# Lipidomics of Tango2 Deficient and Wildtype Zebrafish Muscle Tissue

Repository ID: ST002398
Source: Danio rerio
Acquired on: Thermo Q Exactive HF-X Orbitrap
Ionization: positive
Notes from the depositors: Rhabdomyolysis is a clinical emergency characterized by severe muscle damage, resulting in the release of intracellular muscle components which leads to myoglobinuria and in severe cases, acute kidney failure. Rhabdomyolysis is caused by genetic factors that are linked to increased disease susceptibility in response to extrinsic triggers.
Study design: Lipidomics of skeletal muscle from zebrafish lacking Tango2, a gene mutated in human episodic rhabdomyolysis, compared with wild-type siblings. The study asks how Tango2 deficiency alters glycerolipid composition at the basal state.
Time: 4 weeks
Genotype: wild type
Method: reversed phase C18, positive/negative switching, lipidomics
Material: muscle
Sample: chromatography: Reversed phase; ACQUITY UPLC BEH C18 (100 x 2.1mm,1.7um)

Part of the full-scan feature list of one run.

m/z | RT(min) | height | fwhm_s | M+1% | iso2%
665.6536 | 10.97 | 1.8e6 | 13 | - | -
537.5357 | 10.99 | 3.3e7 | 12 | 36 | 9
385.2740 | 10.99 | 2.5e7 | 9 | 30 | -
534.5248 | 10.99 | 2.4e7 | 6 | 33 | -
558.5247 | 10.99 | 2.0e7 | 6 | 42 | -
630.5504 | 10.99 | 8.4e6 | 13 | - | -
294.3156 | 10.99 | 8.3e6 | 6 | - | -
278.2844 | 10.99 | 5.6e6 | 6 | - | -
561.4872 | 10.99 | 4.2e6 | 12 | - | -
1648.2284 | 10.99 | 4.2e6 | 13 | - | -
767.6050 | 10.99 | 3.9e6 | 6 | - | -
284.2946 | 10.99 | 2.6e6 | 8 | - | -
516.5144 | 10.99 | 2.5e6 | 12 | - | -
798.5418 | 11.01 | 2.5e7 | 8 | 51 | -
665.5515 | 11.01 | 2.1e7 | 8 | 53 | -
1586.2122 | 11.01 | 2.1e7 | 12 | 80 | -
392.2925 | 11.01 | 2.1e7 | 6 | 22 | -
540.5353 | 11.01 | 1.3e7 | 6 | 26 | -
522.5251 | 11.01 | 8.2e6 | 6 | 33 | -
740.6028 | 11.01 | 8.0e6 | 6 | - | -
790.6355 | 11.01 | 7.0e6 | 6 | 39 | -
1538.1318 | 11.01 | 4.7e6 | 12 | - | -
828.5519 | 11.01 | 3.4e6 | 6 | - | -
850.5704 | 11.01 | 2.9e6 | 9 | - | -
661.5589 | 11.01 | 2.5e6 | 6 | - | -
764.5605 | 11.03 | 2.2e7 | 8 | 50 | -
1520.1033 | 11.03 | 2.2e7 | 5 | 106 | -
769.6233 | 11.03 | 1.8e7 | 8 | - | -
1488.1013 | 11.03 | 1.1e7 | 5 | 101 | 44
766.5378 | 11.03 | 1.0e7 | 18 | 55 | -
797.6573 | 11.03 | 6.3e6 | 6 | - | -
1526.1422 | 11.03 | 6.3e6 | 8 | 58 | -
688.5268 | 11.03 | 3.0e6 | 12 | - | -
723.4962 | 11.03 | 2.6e6 | 9 | - | -
794.6494 | 11.03 | 2.2e6 | 8 | - | -
782.5099 | 11.03 | 2.1e6 | 5 | - | -
1726.4659 | 11.03 | 1.6e6 | 20 | - | -
1524.1916 | 11.05 | 3.4e7 | 5 | 40 | -
752.5599 | 11.05 | 2.8e7 | 8 | 47 | -
1518.1532 | 11.05 | 2.0e7 | 6 | 86 | -
1496.1738 | 11.05 | 1.5e7 | 6 | 75 | -
836.5481 | 11.05 | 1.4e7 | 24 | - | -
809.6257 | 11.05 | 1.3e7 | 7 | - | -
1575.2191 | 11.05 | 1.1e7 | 10 | - | -
771.6417 | 11.05 | 7.8e6 | 8 | - | -
587.5032 | 11.05 | 6.9e6 | 10 | 41 | -
835.6701 | 11.05 | 6.3e6 | 5 | - | -
1541.1262 | 11.05 | 4.9e6 | 6 | - | -
1283.8220 | 11.05 | 4.7e6 | 5 | - | -
670.6356 | 11.05 | 2.4e6 | 9 | - | -
1132.9793 | 11.05 | 2.3e6 | 22 | - | -
1720.4692 | 11.05 | 2.2e6 | 43 | - | -
1207.3356 | 11.05 | 2.2e6 | 16 | - | -
1639.2426 | 11.05 | 1.8e6 | 9 | - | -
733.6233 | 11.07 | 2.2e7 | 7 | 40 | -
780.6119 | 11.07 | 1.9e7 | 13 | 52 | -
812.5556 | 11.07 | 1.9e7 | 5 | 63 | -
868.6447 | 11.07 | 9.4e6 | 16 | 60 | -
737.5113 | 11.07 | 8.9e6 | 8 | 41 | -
622.5423 | 11.07 | 5.8e6 | 8 | 61 | -
605.5144 | 11.07 | 4.3e6 | 5 | 45 | -
1544.1583 | 11.07 | 3.8e6 | 12 | - | -
755.6005 | 11.07 | 3.5e6 | 13 | - | -
964.9140 | 11.07 | 2.2e6 | 34 | - | -
504.3449 | 11.07 | 2.2e6 | 12 | - | -
1260.0268 | 11.07 | 2.0e6 | 24 | - | -
1281.3523 | 11.07 | 1.7e6 | 18 | - | -
1520.2010 | 11.10 | 1.3e7 | 8 | 72 | -
1552.1645 | 11.10 | 7.6e6 | 7 | - | -
770.6070 | 11.10 | 5.9e6 | 13 | 37 | -
1494.1897 | 11.10 | 5.8e6 | 8 | - | -
784.6239 | 11.10 | 5.7e6 | 13 | 41 | -
565.5200 | 11.10 | 5.0e6 | 16 | - | -
706.5393 | 11.10 | 4.9e6 | 7 | - | -
804.5925 | 11.10 | 3.5e6 | 10 | - | -
788.5441 | 11.10 | 2.3e6 | 9 | - | -
1577.4274 | 11.10 | 1.8e6 | 20 | - | -
1041.9269 | 11.10 | 1.7e6 | 7 | - | -
820.5859 | 11.12 | 2.6e7 | 9 | 48 | -
829.6800 | 11.12 | 2.2e7 | 5 | 46 | -
679.5669 | 11.12 | 1.3e7 | 8 | 42 | -
828.6401 | 11.12 | 7.0e6 | 5 | - | -
777.6484 | 11.12 | 5.8e6 | 7 | - | -
838.5602 | 11.12 | 5.7e6 | 54 | 55 | -
910.6331 | 11.12 | 4.2e6 | 5 | - | -
985.8849 | 11.12 | 3.5e6 | 35 | - | -
343.2958 | 11.12 | 2.4e6 | 20 | - | -
804.6324 | 11.12 | 2.0e6 | 11 | - | -
1572.1356 | 11.14 | 1.3e7 | 4 | 83 | 54
264.2689 | 11.14 | 7.0e6 | 8 | - | -
1568.1675 | 11.14 | 6.7e6 | 9 | 98 | -
1506.1877 | 11.14 | 5.1e6 | 5 | 99 | -
818.6060 | 11.14 | 4.7e6 | 5 | - | -
574.5180 | 11.14 | 3.5e6 | 11 | - | -
1527.1163 | 11.14 | 3.5e6 | 7 | - | -
709.5142 | 11.14 | 2.9e6 | 5 | - | -
1480.1688 | 11.14 | 2.5e6 | 5 | - | -
310.3107 | 11.14 | 2.3e6 | 9 | - | -
1579.1605 | 11.14 | 1.8e6 | 8 | - | -
816.5531 | 11.16 | 2.6e7 | 8 | 51 | 17
1588.1329 | 11.16 | 2.4e7 | 5 | 97 | 77
768.5899 | 11.16 | 2.0e7 | 8 | 46 | -
659.5632 | 11.16 | 1.1e7 | 8 | - | -
810.6393 | 11.16 | 8.8e6 | 7 | 57 | -
696.6506 | 11.16 | 7.8e6 | 9 | 54 | -
742.5735 | 11.16 | 6.6e6 | 8 | 61 | -
832.5293 | 11.16 | 6.3e6 | 5 | - | -
1554.1522 | 11.16 | 5.7e6 | 5 | 72 | -
1541.1739 | 11.16 | 4.6e6 | 8 | - | -
551.5042 | 11.16 | 3.6e6 | 13 | - | -
338.3420 | 11.16 | 2.1e6 | 23 | - | -
1577.1423 | 11.16 | 2.1e6 | 11 | - | -
1870.5050 | 11.16 | 1.7e6 | 15 | - | -
914.6647 | 11.18 | 1.1e7 | 7 | 54 | -
1564.1347 | 11.18 | 9.7e6 | 7 | 91 | 62
327.2896 | 11.18 | 9.5e6 | 15 | 22 | -
861.6844 | 11.18 | 7.9e6 | 8 | - | -
407.3162 | 11.18 | 6.9e6 | 8 | - | -
884.6161 | 11.18 | 6.3e6 | 7 | - | -
1016.7114 | 11.18 | 4.5e6 | 7 | 77 | -
487.2827 | 11.18 | 3.0e6 | 7 | - | -
333.2792 | 11.18 | 2.6e6 | 8 | - | -
824.6736 | 11.18 | 2.4e6 | 9 | - | -
605.6234 | 11.18 | 2.2e6 | 9 | - | -
665.5126 | 11.21 | 2.7e7 | 7 | 41 | 11
660.5579 | 11.21 | 2.6e7 | 8 | 38 | -
643.5307 | 11.21 | 2.5e7 | 8 | 44 | 10
639.4972 | 11.21 | 2.0e7 | 7 | 41 | -
822.5988 | 11.21 | 1.6e7 | 18 | 45 | -
634.5418 | 11.21 | 1.5e7 | 8 | - | -
617.5147 | 11.21 | 1.5e7 | 8 | 41 | -
359.2585 | 11.21 | 1.0e7 | 7 | 26 | -
681.4867 | 11.21 | 7.5e6 | 8 | 53 | -
625.5201 | 11.21 | 6.7e6 | 13 | 47 | -
628.5878 | 11.21 | 5.0e6 | 7 | - | -
655.4721 | 11.21 | 4.8e6 | 7 | - | -
287.2372 | 11.21 | 3.3e6 | 5 | - | -
610.5777 | 11.21 | 3.2e6 | 5 | - | -
846.6407 | 11.21 | 2.9e6 | 8 | - | -
886.6286 | 11.21 | 2.3e6 | 16 | - | -
670.5480 | 11.21 | 2.2e6 | 11 | - | -
339.2896 | 11.23 | 2.6e7 | 17 | 24 | -
790.5763 | 11.23 | 9.5e6 | 9 | - | -
361.2742 | 11.23 | 9.2e6 | 8 | 23 | -
523.4728 | 11.23 | 8.7e6 | 8 | 38 | -
627.4975 | 11.23 | 5.6e6 | 8 | 49 | -
387.2899 | 11.23 | 4.6e6 | 11 | - | -
285.2427 | 11.23 | 4.3e6 | 7 | - | -
691.5283 | 11.23 | 3.7e6 | 12 | - | -
782.6513 | 11.23 | 3.5e6 | 7 | - | -
429.3731 | 11.23 | 3.1e6 | 8 | - | -
680.6183 | 11.23 | 2.9e6 | 5 | - | -
1547.1206 | 11.23 | 2.4e6 | 5 | 125 | -
1553.1459 | 11.23 | 1.8e6 | 5 | - | -
549.4887 | 11.25 | 2.7e7 | 8 | 36 | -
589.4812 | 11.25 | 1.8e7 | 7 | 44 | -
641.5516 | 11.25 | 1.6e7 | 7 | 39 | -
611.5423 | 11.25 | 1.5e7 | 11 | 47 | -
311.2583 | 11.25 | 1.4e7 | 8 | 22 | -
834.6399 | 11.25 | 1.2e7 | 8 | 60 | -
701.6205 | 11.25 | 8.3e6 | 26 | - | -
584.5260 | 11.25 | 7.6e6 | 8 | 41 | -
392.2928 | 11.25 | 6.8e6 | 7 | - | -
563.4655 | 11.25 | 5.1e6 | 7 | - | -
817.6803 | 11.25 | 4.6e6 | 12 | - | -
554.5515 | 11.25 | 3.3e6 | 5 | - | -
804.5528 | 11.25 | 3.3e6 | 20 | - | -
662.6084 | 11.25 | 3.0e6 | 5 | - | -
605.4542 | 11.25 | 2.9e6 | 5 | - | -
867.6600 | 11.25 | 2.8e6 | 22 | - | -
536.5414 | 11.25 | 2.7e6 | 5 | - | -
665.6537 | 11.25 | 2.6e6 | 12 | - | -
383.3161 | 11.25 | 2.3e6 | 8 | - | -
1512.1328 | 11.25 | 1.7e6 | 9 | - | -
882.6595 | 11.27 | 2.5e7 | 8 | 55 | 19
687.5555 | 11.27 | 1.6e7 | 5 | 42 | -
916.6793 | 11.27 | 9.9e6 | 9 | 69 | -
766.5739 | 11.27 | 9.7e6 | 7 | 45 | -
1297.8369 | 11.27 | 4.3e6 | 7 | 82 | -
735.6587 | 11.27 | 4.1e6 | 11 | 48 | -
754.5382 | 11.27 | 3.5e6 | 16 | - | -
940.6790 | 11.27 | 3.4e6 | 8 | - | -
268.2638 | 11.27 | 3.2e6 | 122 | - | -
892.6726 | 11.27 | 3.2e6 | 16 | - | -
676.5288 | 11.27 | 3.2e6 | 5 | - | -
647.6443 | 11.27 | 2.4e6 | 15 | - | -
702.5444 | 11.29 | 3.0e7 | 8 | 41 | 18
758.6076 | 11.29 | 1.8e7 | 8 | 43 | -
598.5778 | 11.29 | 5.4e6 | 5 | - | -
561.5256 | 11.29 | 4.4e6 | 7 | 54 | -
693.4866 | 11.29 | 4.3e6 | 5 | - | -
887.7036 | 11.29 | 3.3e6 | 5 | - | -
724.5271 | 11.29 | 2.9e6 | 5 | - | -
705.5289 | 11.29 | 2.6e6 | 8 | - | -
703.6274 | 11.29 | 1.7e6 | 7 | - | -
677.5124 | 11.32 | 1.6e7 | 12 | 45 | -
672.5575 | 11.32 | 1.4e7 | 15 | 41 | -
791.6651 | 11.32 | 1.2e7 | 7 | 65 | 23
655.5300 | 11.32 | 1.0e7 | 15 | 45 | -
846.6005 | 11.32 | 7.9e6 | 7 | 49 | -
240.2324 | 11.32 | 6.0e6 | 26 | - | -
780.5533 | 11.32 | 5.5e6 | 13 | - | -
809.6534 | 11.32 | 4.3e6 | 12 | - | -
600.5232 | 11.32 | 3.8e6 | 8 | - | -
686.6265 | 11.32 | 2.7e6 | 21 | - | -
872.6175 | 11.32 | 2.4e6 | 5 | - | -
587.5395 | 11.32 | 1.6e6 | 11 | - | -
615.4968 | 11.34 | 3.0e7 | 9 | 44 | -
641.5119 | 11.34 | 2.6e7 | 5 | 39 | -
966.6954 | 11.34 | 9.6e6 | 17 | 63 | -
843.6956 | 11.34 | 9.2e6 | 8 | 64 | -
631.4705 | 11.34 | 5.7e6 | 9 | 36 | -
657.4857 | 11.34 | 4.6e6 | 5 | - | -
848.6555 | 11.34 | 4.4e6 | 7 | - | -
639.5726 | 11.34 | 4.0e6 | 7 | - | -
942.6926 | 11.34 | 3.8e6 | 7 | - | -
778.6305 | 11.34 | 3.3e6 | 5 | - | -
313.2738 | 11.36 | 2.7e7 | 16 | 19 | -
636.5574 | 11.36 | 2.4e7 | 8 | - | -
734.6062 | 11.36 | 2.4e7 | 7 | 47 | 12
610.5410 | 11.36 | 2.4e7 | 8 | - | -
827.6357 | 11.36 | 2.0e7 | 23 | - | -
679.5673 | 11.36 | 2.0e7 | 5 | 40 | -
783.6398 | 11.36 | 1.6e7 | 7 | 50 | -
768.6096 | 11.36 | 1.3e7 | 7 | 54 | -
619.5292 | 11.36 | 1.3e7 | 8 | - | -
852.5868 | 11.36 | 4.5e6 | 12 | 71 | -
714.5418 | 11.36 | 3.1e6 | 5 | - | -
563.5390 | 11.36 | 2.7e6 | 5 | - | -
593.5148 | 11.36 | 2.2e6 | 12 | - | -
754.6186 | 11.36 | 2.1e6 | 16 | - | -
1207.3353 | 11.36 | 1.6e6 | 12 | - | -
655.5670 | 11.38 | 1.7e7 | 7 | 42 | -
1562.2113 | 11.38 | 9.7e6 | 8 | 102 | 53
1522.1823 | 11.38 | 9.2e6 | 7 | 101 | -
617.5504 | 11.38 | 6.8e6 | 17 | - | -
1536.1986 | 11.38 | 6.6e6 | 7 | 57 | -
1546.1813 | 11.38 | 6.1e6 | 7 | - | -
801.5594 | 11.38 | 5.1e6 | 5 | - | -
618.5533 | 11.38 | 4.6e6 | 15 | - | -
725.5124 | 11.38 | 4.4e6 | 11 | - | -
1608.1962 | 11.38 | 3.8e6 | 5 | - | -
1561.2107 | 11.38 | 3.4e6 | 7 | - | -
643.5663 | 11.38 | 3.3e6 | 5 | - | -
1624.2144 | 11.38 | 3.1e6 | 7 | - | -
1569.1912 | 11.38 | 2.8e6 | 8 | 138 | -
1520.1678 | 11.38 | 2.5e6 | 7 | - | -
1548.1944 | 11.40 | 1.7e7 | 8 | 96 | -
1598.2098 | 11.40 | 1.6e7 | 7 | 98 | 77
1582.2410 | 11.40 | 1.5e7 | 7 | 111 | 50
728.5607 | 11.40 | 1.4e7 | 15 | 43 | 17
1572.1938 | 11.40 | 1.4e7 | 5 | 69 | 73
1556.2278 | 11.40 | 7.8e6 | 5 | 114 | -
1589.2209 | 11.40 | 7.7e6 | 5 | 38 | -
218.8676 | 11.40 | 7.4e6 | 12 | - | -
1626.2442 | 11.40 | 6.4e6 | 7 | 83 | -
524.3717 | 11.40 | 6.0e6 | 8 | - | -
1610.2420 | 11.40 | 4.6e6 | 5 | 128 | -
1587.2232 | 11.40 | 3.5e6 | 5 | 149 | -
1517.1732 | 11.40 | 3.5e6 | 5 | - | -
767.5007 | 11.40 | 3.1e6 | 5 | - | -
1596.1898 | 11.40 | 3.1e6 | 8 | 76 | -
504.3452 | 11.40 | 2.8e6 | 7 | - | -
506.3604 | 11.40 | 2.4e6 | 7 | - | -
1534.2007 | 11.40 | 2.2e6 | 5 | - | -
643.5294 | 11.43 | 1.4e7 | 8 | 51 | -
751.5245 | 11.43 | 1.3e7 | 11 | 36 | -
1628.2615 | 11.43 | 9.4e6 | 7 | 97 | 62
1574.2677 | 11.43 | 6.7e6 | 5 | - | -
679.4334 | 11.43 | 4.5e6 | 7 | - | -
578.6602 | 11.43 | 3.5e6 | 7 | - | -
997.5322 | 11.43 | 3.3e6 | 7 | - | -
511.2435 | 11.43 | 3.0e6 | 5 | - | -
694.6359 | 11.43 | 2.4e6 | 5 | - | -
660.5564 | 11.45 | 1.5e7 | 9 | 48 | -
902.6659 | 11.45 | 1.3e7 | 7 | 55 | -
1547.2585 | 11.45 | 5.9e6 | 7 | - | -
807.6331 | 11.45 | 5.5e6 | 7 | 46 | -
1780.3248 | 11.45 | 4.6e6 | 9 | 125 | -
665.5118 | 11.47 | 1.2e7 | 5 | - | -
625.5179 | 11.47 | 1.0e7 | 7 | - | -
647.5012 | 11.47 | 6.8e6 | 5 | - | -
799.6423 | 11.47 | 6.1e6 | 15 | - | -
642.5473 | 11.47 | 6.0e6 | 5 | - | -
1014.6963 | 11.47 | 5.5e6 | 4 | - | -
699.5962 | 11.47 | 4.6e6 | 8 | - | -
968.7065 | 11.47 | 4.6e6 | 11 | - | -
804.5939 | 11.47 | 4.2e6 | 5 | - | -
908.2599 | 11.47 | 1.9e6 | 5 | - | -
833.6517 | 11.49 | 2.3e7 | 7 | 43 | -
609.5937 | 11.49 | 1.6e7 | 7 | 32 | -
781.6220 | 11.49 | 1.2e7 | 7 | - | -
836.5784 | 11.49 | 9.6e6 | 5 | - | -
333.2790 | 11.49 | 4.1e6 | 5 | - | -
820.6414 | 11.49 | 3.8e6 | 9 | - | -
1566.1837 | 11.49 | 3.5e6 | 9 | - | -
218.8627 | 11.49 | 3.3e6 | 20 | - | -
922.7712 | 11.49 | 2.7e6 | 7 | - | -
690.5438 | 11.49 | 2.2e6 | 12 | - | -
523.4729 | 11.49 | 1.9e6 | 32 | - | -
718.5723 | 11.49 | 1.6e6 | 5 | - | -
588.5332 | 11.52 | 3.4e7 | 7 | 34 | -
264.2688 | 11.52 | 3.3e7 | 8 | 19 | -
566.5507 | 11.52 | 1.1e7 | 5 | 36 | -
530.5301 | 11.52 | 1.1e7 | 7 | 37 | -
774.6375 | 11.52 | 7.5e6 | 7 | 49 | -
1052.7665 | 11.52 | 6.7e6 | 5 | 60 | -
667.5661 | 11.52 | 6.7e6 | 7 | - | -
662.5717 | 11.52 | 6.2e6 | 11 | 59 | -
765.6461 | 11.52 | 6.2e6 | 13 | 38 | -
754.6199 | 11.52 | 6.1e6 | 7 | 45 | -
363.2897 | 11.52 | 4.5e6 | 8 | - | -
604.5033 | 11.52 | 3.7e6 | 12 | - | -
830.5714 | 11.52 | 3.1e6 | 49 | - | -
888.6468 | 11.52 | 2.6e6 | 13 | - | -
574.5587 | 11.52 | 2.3e6 | 7 | - | -
578.5232 | 11.52 | 1.5e6 | 9 | - | -
890.6642 | 11.54 | 3.0e7 | 11 | 62 | -
867.6678 | 11.54 | 3.0e7 | 16 | 27 | 7
667.5270 | 11.54 | 8.7e6 | 8 | - | -
805.6557 | 11.54 | 3.8e6 | 15 | - | -
842.6142 | 11.54 | 2.6e6 | 8 | - | -
600.5731 | 11.54 | 2.5e6 | 5 | - | -
636.5570 | 11.56 | 2.8e7 | 8 | - | -
619.5303 | 11.56 | 2.4e7 | 8 | 43 | -
1024.7352 | 11.56 | 1.7e7 | 7 | 66 | 24
642.6035 | 11.56 | 1.6e7 | 7 | 42 | -
335.2582 | 11.56 | 1.5e7 | 7 | - | -
631.5672 | 11.56 | 1.5e7 | 16 | - | -
624.5930 | 11.56 | 9.6e6 | 8 | 41 | -
653.5125 | 11.56 | 9.1e6 | 7 | 41 | -
648.5566 | 11.56 | 6.7e6 | 7 | - | -
657.4857 | 11.56 | 6.3e6 | 8 | 42 | -
631.5301 | 11.56 | 5.6e6 | 8 | 54 | -
654.5541 | 11.56 | 4.7e6 | 20 | - | -
1806.3374 | 11.56 | 3.4e6 | 5 | 122 | -
681.5849 | 11.56 | 3.2e6 | 11 | - | -
1799.4865 | 11.56 | 2.5e6 | 160 | - | -
682.6562 | 11.56 | 2.3e6 | 8 | - | -
755.5801 | 11.56 | 2.2e6 | 5 | - | -
758.2219 | 11.56 | 2.2e6 | 5 | - | -
644.5649 | 11.56 | 2.1e6 | 11 | - | -
793.5575 | 11.56 | 1.8e6 | 18 | - | -
1560.1697 | 11.56 | 1.8e6 | 5 | - | -
715.6976 | 11.56 | 1.6e6 | 23 | - | -
432.1264 | 11.56 | 1.5e6 | 119 | - | -
626.5146 | 11.58 | 2.0e7 | 7 | - | -
772.5864 | 11.58 | 2.0e7 | 16 | - | -
569.5416 | 11.58 | 1.7e7 | 7 | - | -
627.5377 | 11.58 | 1.7e7 | 11 | 44 | -
720.5544 | 11.58 | 1.5e7 | 8 | 46 | -
594.5666 | 11.58 | 1.4e7 | 7 | 39 | -
1056.6835 | 11.58 | 1.2e7 | 7 | 74 | -
655.5662 | 11.58 | 1.0e7 | 8 | - | -
327.2896 | 11.58 | 9.4e6 | 15 | 22 | -
609.5343 | 11.58 | 8.8e6 | 7 | - | -
1198.0951 | 11.58 | 7.5e6 | 5 | 85 | -
649.5157 | 11.58 | 7.0e6 | 5 | - | -
588.5579 | 11.58 | 6.0e6 | 7 | - | -
1764.2925 | 11.58 | 5.9e6 | 5 | 114 | -
604.5781 | 11.58 | 4.6e6 | 5 | - | -
939.8501 | 11.58 | 3.2e6 | 8 | 78 | -
633.5767 | 11.58 | 2.5e6 | 11 | - | -
665.4620 | 11.58 | 2.1e6 | 56 | - | -
1260.0240 | 11.58 | 2.0e6 | 35 | - | -
833.7605 | 11.58 | 1.7e6 | 30 | - | -
768.5527 | 11.60 | 2.4e7 | 8 | 35 | -
1492.1344 | 11.60 | 2.1e7 | 5 | 91 | 43
579.5355 | 11.60 | 1.5e7 | 7 | 46 | -
837.6866 | 11.60 | 1.4e7 | 8 | 60 | -
589.5191 | 11.60 | 1.4e7 | 14 | 47 | -
563.5042 | 11.60 | 1.4e7 | 13 | 42 | -
848.6538 | 11.60 | 1.1e7 | 7 | 54 | -
629.5125 | 11.60 | 1.0e7 | 8 | 38 | -
603.4977 | 11.60 | 8.9e6 | 8 | - | -
537.4885 | 11.60 | 7.8e6 | 15 | 44 | -
769.5886 | 11.60 | 7.7e6 | 5 | - | -
345.3272 | 11.60 | 7.7e6 | 7 | - | -
752.5803 | 11.60 | 6.9e6 | 7 | - | -
624.5574 | 11.60 | 6.1e6 | 15 | 37 | -
764.6421 | 11.60 | 5.8e6 | 7 | - | -
598.5416 | 11.60 | 4.4e6 | 13 | - | -
308.2951 | 11.60 | 4.0e6 | 7 | - | -
577.4808 | 11.60 | 4.0e6 | 5 | - | -
325.2740 | 11.60 | 4.0e6 | 8 | - | -
1514.1169 | 11.60 | 3.6e6 | 5 | 92 | -
771.5810 | 11.60 | 3.1e6 | 8 | - | -
301.1523 | 11.60 | 2.8e6 | 228 | - | -
1518.1485 | 11.60 | 2.3e6 | 5 | - | -
790.5375 | 11.60 | 2.1e6 | 7 | - | -
820.6269 | 11.60 | 1.7e6 | 11 | - | -
294.1152 | 11.60 | 1.7e6 | 20 | - | -
639.5727 | 11.63 | 6.3e6 | 5 | - | -
870.6581 | 11.63 | 5.5e6 | 7 | 57 | -
719.5435 | 11.63 | 5.0e6 | 11 | - | -
712.5863 | 11.63 | 4.3e6 | 7 | 61 | 88
695.5622 | 11.63 | 3.5e6 | 5 | - | -
367.3212 | 11.63 | 3.4e6 | 11 | - | -
441.3217 | 11.63 | 1.9e6 | 10 | - | -
929.7261 | 11.63 | 1.8e6 | 5 | - | -
